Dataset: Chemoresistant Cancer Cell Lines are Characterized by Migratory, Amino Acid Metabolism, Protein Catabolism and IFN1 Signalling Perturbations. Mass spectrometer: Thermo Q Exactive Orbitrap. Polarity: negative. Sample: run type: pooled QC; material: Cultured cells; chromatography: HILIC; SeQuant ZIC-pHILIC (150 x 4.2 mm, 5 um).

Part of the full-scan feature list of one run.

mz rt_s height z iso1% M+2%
441.2517 1654 7.2e5 - - -
310.7942 1654 5.2e5 - - -
267.2324 1654 5.2e5 - - -
299.2587 1654 4.8e5 - - -
214.1891 1654 3.9e5 - - -
309.1735 1655 2.6e6 1 15 24
353.1994 1655 1.7e6 - - -
679.5009 1655 1.6e6 - - -
717.4829 1655 1.5e6 1 43 13
397.2256 1655 1.1e6 1 24 -
253.2168 1655 6.6e5 - - -
219.8635 1656 1.3e6 - - -
489.3019 1657 1.2e6 - - -
805.5339 1657 6.1e5 - - -
965.6618 1657 4.1e5 - - -
232.0433 1657 5.2e5 - - -
392.6973 1657 4.9e5 - - -
374.7313 1658 4.5e5 - - -
221.8616 1659 1.2e6 - - -
105.9357 1662 2.8e6 - - -
107.9339 1662 1.4e6 - - -
285.7989 1662 1.1e6 - - -
287.7971 1664 5.4e5 - - -
585.2030 1666 7.4e5 1 27 105
473.3098 1666 4.3e5 - - -
136.8625 1668 2.2e6 - - -
96.9353 1670 1.2e6 - - -
236.7586 1671 1.4e6 - - -
230.7658 1673 2.7e6 - - -
89.0242 1674 2.8e6 - - -
332.6592 1675 4.8e5 - - -
330.6618 1676 3.8e5 - - -
96.9353 1678 2.7e6 - - -
561.5613 1678 4.0e5 - - -
316.7258 1678 1.1e6 - - -
476.6254 1678 9.6e5 1 8 35
401.6627 1678 8.4e5 - - -
283.8007 1678 7.7e5 - - -
405.6585 1678 5.2e5 - - -
563.5600 1678 4.5e5 - - -
472.6294 1679 1.6e6 1 6 105
403.6606 1679 8.5e5 - - -
470.6313 1679 6.4e5 - - -
390.7258 1679 4.8e5 - - -
399.6650 1679 3.9e5 - - -
214.7975 1681 2.1e6 - - -
212.7998 1683 1.4e6 - - -
216.7950 1683 1.2e6 - - -
387.6929 1687 2.3e6 - - -
389.6908 1690 4.8e5 - - -
89.0242 1702 2.5e6 - - -
100.9852 1709 4.0e5 - - -
89.0241 1720 2.2e6 - - -
290.0126 1720 4.2e5 - - -
400.6518 1723 6.7e5 - - -
123.9287 1724 3.9e5 - - -
338.7301 1726 6.9e5 - - -
205.8637 1729 4.2e5 - - -
212.8613 1731 1.2e6 1 18 -
89.0242 1732 2.3e6 - - -
121.9306 1732 6.9e5 - - -
340.7284 1732 5.1e5 - - -
205.7998 1732 3.7e5 - - -
234.8491 1733 5.6e5 - - -
205.7938 1734 3.8e5 - - -
180.8639 1735 1.1e6 - - -
232.8511 1736 2.5e6 - - -
250.8168 1736 8.8e5 - - -
283.7661 1736 5.0e5 - - -
119.9513 1736 5.0e5 - - -
256.7998 1738 1.6e6 - - -
260.7958 1739 9.8e5 - - -
230.8529 1740 2.9e6 - - -
374.6965 1740 5.0e5 - - -
205.8055 1740 4.7e5 - - -
169.8731 1740 4.1e5 - - -
376.6946 1740 4.0e5 - - -
258.7979 1743 2.0e6 - - -
203.8664 1744 4.2e5 - - -
210.8630 1745 1.3e6 - - -
287.7619 1745 4.6e5 - - -
252.8148 1745 4.0e5 - - -
205.7942 1745 3.9e5 - - -
285.7641 1746 7.8e5 - - -
214.8590 1746 4.0e5 - - -
402.6496 1747 5.5e5 - - -
398.6543 1747 4.3e5 - - -
336.7324 1748 4.0e5 - - -
89.0241 1753 2.3e6 - - -
186.8714 1753 5.3e5 - - -
320.7195 1753 4.7e5 - - -
321.7836 1753 3.7e5 - - -
89.0242 1756 2.2e6 - - -
205.8479 1756 6.4e5 - - -
203.8498 1756 5.2e5 - - -
205.7998 1760 5.1e5 - - -
203.8025 1760 4.1e5 - - -
301.7321 1761 1.0e6 - - -
248.8190 1761 8.1e5 - - -
205.8159 1761 5.3e5 - - -
